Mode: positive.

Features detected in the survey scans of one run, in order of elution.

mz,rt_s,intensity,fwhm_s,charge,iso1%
678.374,214,6.8e3,2,-,-
679.177,214,4.7e3,2,-,-
686.361,214,4.2e3,2,-,-
686.165,214,4.0e3,2,-,-
648.767,214,1.9e4,2,2,59
678.768,214,1.2e4,2,-,-
629.794,214,8.2e3,2,2,61
486.482,214,6.7e3,2,-,-
647.971,214,6.6e3,2,3,97
486.230,214,5.9e3,2,2,81
640.781,214,5.2e3,2,-,-
847.705,214,4.9e3,3,1,78
667.736,214,3.8e3,2,-,-
779.730,214,4.8e3,1,3,71
257.975,214,4.5e3,3,-,-
479.250,215,1.0e4,2,1,25
236.999,215,5.2e3,63,-,-
815.422,215,4.0e3,3,-,-
717.863,216,6.5e3,2,2,75
736.836,216,4.5e3,2,-,-
613.344,216,2.7e4,2,2,66
291.513,216,1.8e4,1,-,-
725.844,216,1.0e4,2,2,75
489.555,216,9.4e3,2,3,77
733.827,216,9.2e3,2,2,77
399.226,216,9.0e3,2,1,21
471.581,216,7.9e3,2,3,99
970.421,216,7.7e3,2,-,-
659.934,216,4.6e3,2,3,101
998.503,216,5.6e3,2,-,-
633.844,216,5.0e3,2,2,66
236.168,217,5.7e3,6,-,-
607.552,217,4.4e3,2,-,-
149.060,217,1.3e4,3,-,-
295.048,217,4.5e3,3,-,-
861.424,218,1.8e4,3,3,143
525.052,218,8.4e3,2,-,-
655.809,218,7.7e3,3,2,113
525.250,218,7.3e3,2,-,-
524.848,218,5.7e3,2,-,-
874.409,218,5.1e3,3,1,41
656.060,218,1.1e4,2,2,47
525.454,218,4.3e3,2,-,-
239.966,218,8.5e3,137,-,-
312.151,218,5.0e3,2,-,-
736.396,219,4.3e3,2,-,-
456.191,219,3.7e3,2,2,45
272.936,219,8.8e3,6,-,-
921.700,219,4.1e3,2,-,-
768.257,219,4.0e3,3,3,144
768.424,219,5.7e3,3,3,90
331.206,219,4.7e3,3,-,-
922.108,219,4.6e3,3,-,-
921.909,219,4.7e3,2,-,-
147.035,220,3.9e3,82,-,-
703.573,220,5.2e3,18,-,-
218.151,220,4.9e3,14,-,-
257.979,220,4.3e3,4,-,-
737.403,221,2.9e4,2,-,-
884.677,221,2.8e4,2,-,-
884.879,221,2.3e4,2,-,-
884.480,221,2.0e4,2,1,21
737.736,221,1.7e4,2,-,-
885.079,221,1.4e4,2,-,-
737.067,221,8.9e3,2,1,47
884.281,221,7.8e3,2,-,-
885.280,221,7.5e3,3,-,-
743.724,221,6.4e3,2,3,72
892.466,221,4.8e3,2,-,-
892.068,221,3.9e3,2,-,-
737.235,221,2.1e4,2,3,106
892.267,221,5.3e3,2,-,-
743.564,221,5.3e3,2,3,99
342.080,221,4.6e3,2,-,-
417.261,222,5.2e3,2,-,-
218.974,222,4.0e3,12,-,-
371.265,222,3.7e3,24,-,-
593.334,222,1.4e4,3,1,31
913.402,223,8.2e3,2,2,82
904.165,223,7.6e3,2,-,-
904.660,223,3.8e3,3,-,-
903.920,223,6.5e3,2,-,-
913.159,223,4.8e3,2,2,178
903.661,223,4.0e3,2,-,-
126.994,224,4.6e3,3,-,-
814.839,224,4.5e3,2,-,-
815.041,224,3.7e3,2,-,-
231.907,224,6.4e3,17,-,-
505.324,225,2.5e4,2,1,25
257.979,225,4.2e3,7,-,-
326.086,225,2.8e4,2,1,16
126.990,225,4.8e3,48,-,-
115.960,225,3.8e3,16,-,-
853.263,226,5.2e3,2,-,-
921.681,226,1.4e4,3,-,-
768.070,226,1.3e4,3,3,132
922.085,226,8.9e3,2,-,-
853.457,226,6.8e3,2,-,-
658.638,226,6.5e3,3,-,-
765.910,226,6.0e3,3,-,-
